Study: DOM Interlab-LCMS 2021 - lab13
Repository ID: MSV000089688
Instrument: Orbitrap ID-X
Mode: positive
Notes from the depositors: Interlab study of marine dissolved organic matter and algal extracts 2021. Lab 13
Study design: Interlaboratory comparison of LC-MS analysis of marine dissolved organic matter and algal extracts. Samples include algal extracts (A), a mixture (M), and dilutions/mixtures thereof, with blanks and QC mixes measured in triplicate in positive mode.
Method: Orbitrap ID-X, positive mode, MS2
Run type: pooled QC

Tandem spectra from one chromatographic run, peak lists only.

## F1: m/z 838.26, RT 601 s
<x>173.53 173.54 185.17 267.43 290.30 303.10 303.74 368.19 453.79 454.79 471.81 483.21 495.26 838.10</x>
<relInt>5.16 20.02 4.46 5.15 4.05 4.47 4.07 4.40 100.00 62.60 14.22 4.18 4.37 4.23</relInt>

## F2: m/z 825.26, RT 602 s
<x>123.24 141.16 163.31 173.55 189.35 191.37 269.49 285.47 437.78 438.78</x>
<relInt>4.09 9.05 6.05 4.58 4.28 4.46 4.76 12.09 100.00 57.86</relInt>

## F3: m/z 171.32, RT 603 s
<x>55.11 57.13 70.13 72.12 83.17 89.16 130.22 130.29 149.12 171.32</x>
<relInt>19.92 5.50 8.20 72.75 19.48 61.33 6.42 14.20 5.01 100.00</relInt>

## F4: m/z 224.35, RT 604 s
<x>58.12 60.14 79.13 91.14 93.16 114.08 121.19 132.11 142.10 155.14 160.13 165.22 183.17 224.35</x>
<relInt>14.12 7.88 19.19 11.07 66.41 76.46 23.86 30.71 24.87 38.23 36.08 43.70 34.67 100.00</relInt>

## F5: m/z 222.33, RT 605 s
<x>58.12 91.14 112.08 118.16 119.17 135.18 140.10 153.15 158.13 163.20 173.54 178.30 181.17 222.33</x>
<relInt>59.47 33.67 25.39 11.74 51.95 32.52 9.26 19.37 12.55 23.72 52.59 37.55 16.14 100.00</relInt>

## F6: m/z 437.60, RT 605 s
<x>156.17 168.18 173.54 256.27 268.29 269.29</x>
<relInt>18.37 16.85 6.77 48.41 100.00 7.73</relInt>

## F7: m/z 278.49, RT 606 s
<x>149.17 151.21 166.25 170.10 173.54 201.25 214.13 219.27 237.17 278.49</x>
<relInt>12.92 13.01 36.45 7.03 6.98 26.49 16.98 100.00 7.90 42.85</relInt>

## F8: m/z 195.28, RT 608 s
<x>72.01 73.01 89.15 91.04 110.07 113.08 114.08 133.22 135.18 136.18 138.20 173.54 195.28 195.31</x>
<relInt>16.48 14.95 72.51 9.50 10.14 18.49 34.23 19.19 9.82 12.12 57.03 11.66 100.00 37.30</relInt>

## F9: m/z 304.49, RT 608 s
<x>113.17 125.18 137.20 152.22 153.23 168.31 173.54</x>
<relInt>37.84 4.29 53.61 100.00 4.07 7.64 4.99</relInt>

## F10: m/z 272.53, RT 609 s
<x>57.13 71.16 73.10 85.19 90.14 146.85 173.54 226.48 230.48 231.48 232.31 254.50 272.53 272.57</x>
<relInt>29.49 15.55 20.19 7.57 8.36 7.62 17.99 6.79 6.67 29.57 13.71 11.46 100.00 6.73</relInt>

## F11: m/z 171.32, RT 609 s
<x>55.11 57.13 70.13 72.12 83.17 89.16 130.22 130.29 171.32</x>
<relInt>17.36 3.70 6.46 84.28 17.82 65.82 8.22 15.50 100.00</relInt>

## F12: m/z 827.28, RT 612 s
<x>95.18 141.16 173.54 177.34 189.35 191.37 192.37 203.38 235.40 261.44 289.50 317.36 439.79 440.80</x>
<relInt>9.53 25.22 7.81 17.08 15.60 42.50 9.29 16.99 19.35 10.58 10.53 7.80 100.00 59.18</relInt>

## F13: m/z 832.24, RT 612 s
<x>173.54 173.55 199.22 217.25 355.42 375.42 376.43 449.44 604.28 625.32 656.03 657.03 701.62 832.24</x>
<relInt>30.93 19.63 31.62 18.54 9.31 52.15 8.04 7.45 8.94 9.81 16.33 18.95 8.68 100.00</relInt>

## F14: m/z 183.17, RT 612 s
<x>59.99 73.01 95.15 114.08 119.09 132.10 142.10 142.12 155.14 160.13 173.54 173.55 183.17 183.37</x>
<relInt>24.66 16.91 7.76 78.42 80.71 29.52 8.34 100.00 45.61 9.71 9.86 11.51 8.59 13.77</relInt>

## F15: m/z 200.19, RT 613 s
<x>55.99 73.01 97.06 114.08 115.09 118.08 136.08 138.12 154.11 159.12 173.54 177.15 200.19 200.34</x>
<relInt>70.85 7.31 8.92 10.17 100.00 12.13 18.21 78.52 14.95 49.27 7.50 22.56 12.34 10.74</relInt>

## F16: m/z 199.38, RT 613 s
<x>55.99 72.12 74.17 91.04 97.06 100.17 115.09 118.08 136.08 138.12 154.11 158.31 159.12 199.38</x>
<relInt>41.94 8.09 100.00 8.97 22.11 27.56 78.12 8.60 24.66 18.66 7.67 28.81 34.55 31.49</relInt>

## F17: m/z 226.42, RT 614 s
<x>85.04 99.06 100.07 100.21 101.07 117.09 118.10 140.13 141.14 144.10 162.13 173.54 185.17 226.42</x>
<relInt>6.99 14.92 23.69 5.12 8.56 33.11 100.00 16.31 27.98 21.11 49.63 4.90 13.07 21.25</relInt>

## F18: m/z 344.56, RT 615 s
<x>137.20 163.24 173.54 175.25 187.26 215.32 227.12 250.16 281.15 304.18 309.49 327.52 328.52 344.56</x>
<relInt>25.76 8.32 14.66 100.00 24.33 13.15 20.35 13.06 14.23 17.96 11.05 61.43 8.35 61.43</relInt>

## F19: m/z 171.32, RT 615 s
<x>55.11 57.13 70.13 72.12 83.17 89.16 130.22 130.29 131.10 146.85 149.12 171.32</x>
<relInt>23.30 3.69 8.21 78.56 19.78 56.54 5.09 14.75 5.64 3.32 3.52 100.00</relInt>

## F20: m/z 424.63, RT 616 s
<x>173.54 173.55 255.32 256.32 257.34 272.36 327.40 407.74 424.63</x>
<relInt>6.87 16.56 100.00 10.57 13.43 15.97 4.23 4.60 55.52</relInt>

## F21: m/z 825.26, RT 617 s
<x>173.54 419.75 437.77 438.78 455.80 632.01 633.02</x>
<relInt>11.57 4.49 100.00 54.64 6.05 6.08 7.12</relInt>

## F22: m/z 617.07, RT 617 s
<x>115.19 117.21 134.11 173.54 173.55 175.31 233.41 235.15 291.51 349.61 415.66 600.03 601.04 617.08</x>
<relInt>13.28 100.00 5.56 6.34 6.61 39.43 26.95 6.16 9.27 6.71 6.46 20.46 13.40 33.84</relInt>

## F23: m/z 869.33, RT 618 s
<x>149.28 173.54 453.79 454.79 471.81 472.82 649.03</x>
<relInt>4.62 7.87 100.00 71.44 10.10 7.60 4.50</relInt>

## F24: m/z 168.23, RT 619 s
<x>75.66 90.12 108.15 136.17 153.19 168.23 168.32</x>
<relInt>4.21 11.99 10.19 100.00 10.14 35.77 9.06</relInt>

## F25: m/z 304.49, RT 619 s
<x>109.21 113.17 133.23 137.20 138.20 152.22 168.30 173.54 173.55 304.60</x>
<relInt>4.31 56.40 6.87 100.00 4.71 50.00 25.22 6.62 4.06 6.39</relInt>

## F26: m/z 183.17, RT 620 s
<x>57.00 59.99 73.01 91.04 114.08 119.09 132.11 142.12 155.14 160.13 173.54 183.17 183.32 183.37</x>
<relInt>11.26 32.18 16.59 8.41 75.34 88.96 36.11 100.00 49.61 9.36 15.20 12.71 9.20 13.20</relInt>

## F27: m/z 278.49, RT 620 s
<x>149.17 151.21 166.25 170.10 173.54 201.25 214.13 219.27 237.17 278.49</x>
<relInt>9.55 13.84 30.27 5.46 4.22 33.06 13.59 100.00 4.07 37.11</relInt>

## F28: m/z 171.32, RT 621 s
<x>55.11 57.13 70.13 72.12 83.17 89.16 130.22 130.29 171.32</x>
<relInt>22.79 6.20 11.73 79.79 21.18 64.50 10.25 14.88 100.00</relInt>

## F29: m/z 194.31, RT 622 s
<x>58.12 71.03 107.16 112.08 112.10 135.18 149.21 173.54 173.54 176.25 194.31</x>
<relInt>25.10 3.95 18.01 10.96 4.45 93.70 17.41 6.87 32.40 9.53 100.00</relInt>

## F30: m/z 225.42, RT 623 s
<x>61.10 94.17 100.21 114.08 117.09 118.10 140.13 141.14 143.26 162.13 173.54 185.17 225.35 225.42</x>
<relInt>12.76 12.76 36.28 14.49 29.03 73.93 36.74 62.40 11.54 33.67 33.01 40.65 28.39 100.00</relInt>

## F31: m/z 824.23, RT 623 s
<x>141.16 173.53 173.54 173.56 173.57 283.77 407.73 409.40 437.77 453.79 454.79 494.33 527.92 640.55</x>
<relInt>17.90 16.11 56.20 11.83 10.22 13.29 15.01 12.21 16.27 100.00 55.62 12.65 12.68 10.68</relInt>

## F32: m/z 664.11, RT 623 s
<x>116.19 173.54 216.92 383.52 439.64 440.64 495.76 496.76 551.88 552.88 607.99 609.00 616.77 664.11</x>
<relInt>7.02 34.28 7.63 12.56 40.55 11.37 100.00 29.83 42.97 21.47 53.71 17.02 7.18 47.46</relInt>

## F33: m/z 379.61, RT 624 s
<x>66.65 70.37 89.15 105.14 107.04 111.57 134.82 173.54 232.31 233.31 250.33 251.34 323.81 359.38</x>
<relInt>5.36 5.94 9.50 8.16 5.70 6.36 6.20 10.54 88.53 11.64 100.00 13.54 5.43 5.77</relInt>

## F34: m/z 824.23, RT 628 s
<x>141.16 173.54 173.55 189.35 197.85 211.96 406.18 431.64 435.75 436.76 437.77 453.79 454.79 456.84</x>
<relInt>49.22 31.67 100.00 9.69 9.83 12.40 9.58 10.08 23.10 12.05 26.76 53.76 32.62 9.43</relInt>

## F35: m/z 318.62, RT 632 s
<x>58.61 89.15 101.54 118.20 151.21 151.25 166.25 173.54 252.69 270.55 277.17 277.45 278.49 318.62</x>
<relInt>4.11 5.80 4.22 4.72 13.46 4.12 47.22 20.34 4.93 18.96 4.10 4.01 100.00 75.00</relInt>

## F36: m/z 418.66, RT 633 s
<x>71.16 85.19 101.16 111.15 129.18 147.21 149.17 173.55 183.28 201.31 255.41 329.49 378.54 401.62</x>
<relInt>17.53 17.96 12.32 36.43 49.83 25.71 43.60 12.84 30.00 100.00 8.25 17.53 8.06 81.05</relInt>

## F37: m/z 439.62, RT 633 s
<x>89.15 156.17 168.18 172.34 173.54 173.55 256.27 268.29 269.29</x>
<relInt>4.14 15.53 13.12 10.75 5.32 13.66 38.84 100.00 10.28</relInt>

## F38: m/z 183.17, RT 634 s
<x>57.00 59.99 73.01 91.04 101.06 114.08 119.09 132.11 142.10 142.12 155.14 160.13 173.54 183.37</x>
<relInt>16.75 17.53 6.04 12.71 19.15 100.00 87.06 13.50 16.77 45.70 11.80 4.63 6.26 12.38</relInt>

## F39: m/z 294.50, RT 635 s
<x>137.20 138.20 139.20</x>
<relInt>84.96 100.00 45.00</relInt>

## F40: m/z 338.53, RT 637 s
<x>69.14 81.15 93.16 95.18 97.16 107.19 108.15 135.25 153.28 154.20 168.23 186.26 187.27 338.53</x>
<relInt>11.35 5.68 11.85 8.59 12.92 14.36 54.15 43.77 17.20 11.31 21.15 100.00 5.16 31.59</relInt>

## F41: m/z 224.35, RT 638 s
<x>58.12 73.01 79.13 93.16 114.08 121.18 132.11 142.10 155.14 160.13 165.22 183.17 201.17 224.35</x>
<relInt>12.56 12.39 16.06 51.61 100.00 23.50 45.85 32.57 73.19 42.26 37.77 59.77 10.28 94.53</relInt>

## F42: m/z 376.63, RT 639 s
<x>63.05 92.88 146.84 173.54 194.43 209.34 262.14 275.45 292.49 293.48 293.49 302.49 303.49 376.63</x>
<relInt>0.98 1.04 1.24 1.93 1.03 4.05 0.91 2.22 6.41 4.81 1.09 11.74 1.10 100.00</relInt>

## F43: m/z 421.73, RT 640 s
<x>149.17 173.54 173.55 241.32 376.63 377.64 421.74</x>
<relInt>4.46 11.70 10.55 4.01 100.00 16.41 10.53</relInt>

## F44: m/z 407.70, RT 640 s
<x>137.20 138.20 149.17 361.49 376.63 377.64 407.54</x>
<relInt>12.93 7.32 5.01 4.10 100.00 21.91 6.73</relInt>

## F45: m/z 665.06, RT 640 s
<x>173.54 453.79 454.79 496.76 609.00 648.02 649.03</x>
<relInt>5.33 100.00 27.73 8.81 4.90 22.24 12.65</relInt>

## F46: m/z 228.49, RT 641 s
<x>102.07 119.09 120.09 126.14 142.12 143.13 146.10 164.10 164.13 173.55 187.17 228.26 228.46 228.49</x>
<relInt>15.84 23.78 77.93 42.43 16.55 25.73 13.49 12.54 27.69 17.74 10.98 25.95 31.01 100.00</relInt>

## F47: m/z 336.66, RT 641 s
<x>137.20 138.20 182.33 210.39 306.51</x>
<relInt>100.00 32.32 5.99 14.48 8.64</relInt>

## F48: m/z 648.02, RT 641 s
<x>453.79 454.79 648.02</x>
<relInt>100.00 33.13 12.47</relInt>

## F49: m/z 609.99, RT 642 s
<x>137.20 152.22 173.54 180.32 241.33 259.35 260.36 271.37 273.38 274.39 304.49 423.64 440.68</x>
<relInt>12.24 28.27 45.68 5.15 5.42 15.25 4.46 16.25 100.00 15.41 8.76 4.24 6.84</relInt>

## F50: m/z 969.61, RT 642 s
<x>137.20 306.51 359.47 360.48 361.49 495.76 496.67 496.76 551.87 607.99 664.11 664.98 665.12 665.98</x>
<relInt>100.00 25.98 33.45 25.61 42.16 41.21 29.37 32.32 25.68 27.32 26.29 33.47 40.11 57.08</relInt>

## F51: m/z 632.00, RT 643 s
<x>137.20 146.84 146.85 173.54 217.29 230.31 326.47 326.50 327.50 328.51 329.52 462.68 463.69 632.00</x>
<relInt>6.01 1.31 1.54 1.78 5.97 1.85 1.39 30.59 18.47 14.10 1.37 9.89 3.16 100.00</relInt>

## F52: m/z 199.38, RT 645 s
<x>55.99 72.12 74.17 83.17 97.06 100.17 115.09 118.08 136.08 138.12 158.31 159.12 173.54 199.38</x>
<relInt>33.94 7.06 100.00 9.17 15.65 24.95 61.87 19.68 21.00 18.97 22.00 29.37 7.91 25.54</relInt>

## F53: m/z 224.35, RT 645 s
<x>73.01 79.13 93.16 114.08 121.18 132.11 142.10 155.14 160.13 165.22 179.17 183.17 201.17 224.35</x>
<relInt>10.82 11.93 45.17 100.00 17.46 36.45 26.07 75.39 31.08 28.30 9.85 52.88 10.77 60.30</relInt>

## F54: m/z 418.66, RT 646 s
<x>71.16 85.19 101.16 111.15 129.18 147.21 149.17 173.54 183.28 201.31 255.41 329.49 401.61 402.62</x>
<relInt>9.50 5.25 12.95 31.96 39.38 27.59 20.26 12.65 21.94 100.00 8.77 15.94 62.70 11.65</relInt>

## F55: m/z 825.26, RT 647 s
<x>121.22 141.16 163.31 173.54 186.44 216.40 255.46 299.71 414.84 417.51 437.77 438.78 635.76 700.19</x>
<relInt>7.83 11.16 8.71 29.74 9.31 7.53 14.55 9.39 7.62 10.38 100.00 60.50 9.24 9.37</relInt>

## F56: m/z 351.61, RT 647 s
<x>65.94 75.55 79.13 83.07 94.38 106.55 137.20 138.20 146.85 173.54 181.27 182.33 279.37 306.51</x>
<relInt>5.28 4.80 4.44 4.47 4.28 4.38 100.00 6.10 6.28 13.98 4.65 8.63 5.23 10.51</relInt>

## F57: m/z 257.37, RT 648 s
<x>59.50 65.35 68.45 76.69 91.30 137.99 171.67 173.54 187.26 193.94 211.32 215.28 239.34 257.37</x>
<relInt>5.59 5.12 5.16 5.59 4.85 4.86 5.43 11.46 14.27 5.15 27.12 19.27 52.59 100.00</relInt>

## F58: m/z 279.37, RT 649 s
<x>74.71 90.13 91.65 119.58 141.11 154.91 173.54 219.27 220.28 235.37</x>
<relInt>6.57 6.08 6.06 6.12 6.81 7.37 18.42 43.85 100.00 16.54</relInt>

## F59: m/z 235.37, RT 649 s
<x>57.13 68.10 123.17 138.20 151.23 161.22 173.54 173.55 179.25 195.28 207.34 217.34 235.37 235.44</x>
<relInt>100.00 5.04 6.00 5.80 7.73 13.45 39.26 13.45 51.76 5.57 6.03 11.79 92.04 18.20</relInt>

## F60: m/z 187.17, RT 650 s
<x>53.42 55.11 65.49 83.17 88.11 97.40 119.09 120.09 143.13 146.13 146.20 173.54 177.37 187.31</x>
<relInt>4.17 15.83 4.17 29.20 100.00 4.25 9.74 7.37 6.59 5.22 14.11 12.78 4.78 51.95</relInt>

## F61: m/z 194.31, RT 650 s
<x>58.12 71.03 89.04 107.16 112.08 112.10 118.97 135.18 146.86 149.21 173.54 181.85 194.29 194.31</x>
<relInt>24.35 4.44 5.59 13.15 9.75 6.30 4.68 91.65 3.87 16.03 7.00 3.93 5.02 100.00</relInt>

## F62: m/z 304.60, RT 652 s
<x>58.12 91.14 113.17 152.22 173.54 212.45 304.60</x>
<relInt>11.79 39.33 6.28 1.99 3.41 25.22 100.00</relInt>

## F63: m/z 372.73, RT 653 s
<x>75.10 93.13 116.17 132.43 173.54 173.55 203.27 226.85 268.53 269.53 270.54 287.94 372.59 372.74</x>
<relInt>9.17 14.14 22.81 6.65 13.15 27.83 10.61 6.86 19.70 100.00 14.58 8.55 8.02 90.48</relInt>

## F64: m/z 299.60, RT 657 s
<x>58.12 173.54 173.55 192.07 258.54 277.17 282.56 283.56 299.60</x>
<relInt>13.60 10.50 10.10 4.02 70.31 6.08 100.00 4.57 9.09</relInt>

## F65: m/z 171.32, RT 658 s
<x>55.11 57.13 70.13 72.12 74.17 83.17 86.90 89.16 130.22 130.29 171.32</x>
<relInt>28.32 6.06 9.92 95.95 5.35 25.76 3.92 61.23 14.49 22.79 100.00</relInt>

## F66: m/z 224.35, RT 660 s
<x>73.01 79.13 93.16 114.08 121.18 132.11 142.10 155.14 160.13 165.22 179.17 183.17 201.17 224.35</x>
<relInt>11.49 13.73 45.34 100.00 19.03 41.43 35.30 92.14 41.14 28.64 13.26 74.17 11.27 74.37</relInt>

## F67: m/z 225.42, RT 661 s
<x>83.17 94.17 100.21 114.08 117.09 118.10 140.13 141.14 143.26 155.14 162.13 185.17 225.35 225.42</x>
<relInt>8.00 8.46 21.19 14.22 27.22 87.50 59.72 100.00 9.40 13.38 30.30 56.20 28.17 74.32</relInt>

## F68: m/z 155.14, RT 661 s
<x>50.54 53.04 55.11 73.01 73.15 83.17 84.38 91.04 95.54 100.07 102.61 114.08 114.20 155.31</x>
<relInt>4.90 5.34 8.74 16.35 55.37 6.63 5.02 9.62 5.14 5.47 6.99 21.55 28.00 100.00</relInt>

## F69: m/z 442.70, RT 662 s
<x>109.14 114.92 115.75 117.21 137.20 173.54 181.24 204.50 209.27 213.30 241.32 245.80 259.62 273.38</x>
<relInt>5.53 6.26 5.82 6.16 13.94 100.00 5.49 6.16 13.72 12.60 16.71 5.52 5.91 24.94</relInt>

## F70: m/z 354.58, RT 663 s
<x>87.13 96.14 103.18 110.17 121.15 135.25 138.19 170.25 173.54 173.55 185.26 202.31 309.21 354.58</x>
<relInt>8.69 15.86 19.46 11.44 8.88 10.74 18.44 100.00 42.16 11.16 19.73 30.22 22.27 20.08</relInt>

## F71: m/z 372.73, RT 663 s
<x>74.01 75.10 82.53 93.13 109.04 114.95 116.17 173.54 198.62 269.53 341.55 345.53 366.75 372.74</x>
<relInt>4.39 12.01 4.48 19.47 4.55 4.82 18.38 11.77 4.65 6.13 10.81 4.89 4.54 100.00</relInt>

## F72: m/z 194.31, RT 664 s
<x>58.12 71.01 71.03 107.16 112.08 112.10 135.18 149.21 173.54 194.29 194.31</x>
<relInt>19.80 7.90 3.83 12.23 14.14 8.91 91.60 12.34 5.62 5.13 100.00</relInt>

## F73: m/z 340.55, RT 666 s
<x>69.14 71.16 81.15 95.18 108.15 137.27 154.20 168.23 172.34 186.26 187.26 340.55</x>
<relInt>11.68 6.89 29.00 13.93 44.56 10.80 10.40 21.57 4.99 100.00 5.00 15.75</relInt>

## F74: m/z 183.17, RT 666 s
<x>57.00 59.99 73.01 91.04 98.07 101.06 114.08 119.09 132.10 142.10 142.12 155.14 160.13 173.54</x>
<relInt>18.97 25.98 8.95 7.31 4.99 30.00 96.44 100.00 14.86 16.87 52.10 15.66 5.86 6.21</relInt>

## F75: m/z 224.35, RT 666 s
<x>57.00 58.12 73.01 79.13 93.16 114.08 121.18 132.11 142.10 155.14 160.13 165.22 183.17 224.35</x>
<relInt>8.93 10.11 9.72 12.29 50.00 100.00 19.74 39.18 33.86 76.46 39.70 29.52 60.25 78.12</relInt>

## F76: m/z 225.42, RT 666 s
<x>99.06 100.07 100.21 114.08 117.09 118.10 140.13 141.14 144.10 162.13 184.35 185.17 225.35 225.42</x>
<relInt>11.92 20.45 17.03 18.60 37.11 100.00 19.04 30.91 24.30 49.58 12.38 17.82 18.25 54.10</relInt>

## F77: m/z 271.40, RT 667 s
<x>173.54 182.29 197.33 201.29 201.33 207.32 210.31 225.35 229.31 230.48 243.38 253.37 256.36 271.40</x>
<relInt>2.99 2.18 5.24 7.75 2.96 2.52 2.82 23.30 11.12 6.99 2.54 40.55 5.26 100.00</relInt>

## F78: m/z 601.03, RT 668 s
<x>89.15 101.16 117.21 133.22 137.20 146.85 159.26 173.54 177.29 424.52 583.98 601.03 601.15</x>
<relInt>8.02 100.00 5.57 10.63 10.63 4.93 4.67 5.56 4.46 4.36 4.48 5.04 4.24</relInt>

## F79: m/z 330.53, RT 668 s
<x>60.74 68.95 79.49 87.05 87.16 99.69 149.21 173.54 173.55 199.54 201.18 257.36 301.22 308.20</x>
<relInt>18.55 16.96 16.85 16.36 15.32 18.92 90.14 71.04 100.00 17.09 16.11 16.05 18.03 24.38</relInt>

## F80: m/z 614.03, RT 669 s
<x>137.20 152.22 173.54 259.35 271.37 272.37 273.38 274.39 306.51 307.52 427.68 442.70 443.70 614.03</x>
<relInt>28.98 16.00 24.84 21.98 56.79 9.97 100.00 15.26 17.21 4.98 4.39 14.90 6.17 7.37</relInt>

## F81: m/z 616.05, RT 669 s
<x>137.20 138.20 139.20 184.35 185.36 308.53 309.53 310.54</x>
<relInt>100.00 53.12 8.56 7.76 5.33 13.28 21.74 14.10</relInt>

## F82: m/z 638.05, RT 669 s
<x>330.53 331.54 332.54</x>
<relInt>91.26 100.00 10.58</relInt>

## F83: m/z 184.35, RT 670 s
<x>57.13 58.09 69.14 71.16 100.17 107.19 114.20 128.23 135.25 140.13 142.12 153.28 173.55 184.35</x>
<relInt>28.88 98.54 51.86 24.38 30.54 14.61 41.82 39.16 16.25 13.26 28.25 13.89 16.30 100.00</relInt>

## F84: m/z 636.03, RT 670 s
<x>129.81 137.20 146.84 146.85 146.86 173.54 272.35 328.51 329.52 330.53 460.13 464.70 465.71 636.03</x>
<relInt>1.43 2.49 1.48 2.63 1.60 2.43 1.57 28.03 19.10 10.02 1.55 9.62 2.21 100.00</relInt>

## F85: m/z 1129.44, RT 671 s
<x>167.22 173.54 173.55 200.86 202.89 225.27 239.33 299.36 355.42 356.42 359.38 429.51 1019.67 1109.15</x>
<relInt>14.49 19.73 100.00 8.04 7.68 11.65 25.66 24.78 24.98 9.05 19.20 13.44 7.84 7.79</relInt>

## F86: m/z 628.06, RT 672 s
<x>137.20 138.20 184.35 196.36 308.53 320.54</x>
<relInt>100.00 6.65 5.35 5.42 10.54 17.08</relInt>

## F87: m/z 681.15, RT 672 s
<x>145.95 146.85 173.54 383.52 439.64 440.64 495.76 496.76 551.88 552.88 607.99 609.00 664.11 665.12</x>
<relInt>7.01 7.97 26.17 8.01 31.69 12.00 93.60 38.11 63.28 25.63 64.79 39.99 100.00 54.35</relInt>

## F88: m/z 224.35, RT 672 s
<x>57.00 73.01 79.13 93.16 114.08 121.18 132.11 142.10 155.14 160.13 165.22 183.17 201.17 224.35</x>
<relInt>8.59 8.17 11.69 39.14 100.00 15.95 40.01 32.74 77.54 38.01 26.00 60.84 8.44 68.90</relInt>

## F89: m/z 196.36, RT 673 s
<x>69.14 73.01 81.15 91.04 114.08 132.10 147.26 155.14 196.36</x>
<relInt>4.11 33.57 4.46 19.52 100.00 18.82 4.52 20.01 18.20</relInt>

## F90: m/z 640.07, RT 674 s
<x>137.20 138.20 173.54 196.36 320.54 321.54</x>
<relInt>100.00 8.49 26.90 6.40 36.30 6.05</relInt>

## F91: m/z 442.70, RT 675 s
<x>87.82 89.46 89.95 114.36 132.61 146.85 149.21 173.54 173.55 249.91 273.38 274.39</x>
<relInt>4.79 4.70 5.22 4.82 5.13 8.16 7.53 18.44 4.50 4.79 100.00 13.71</relInt>
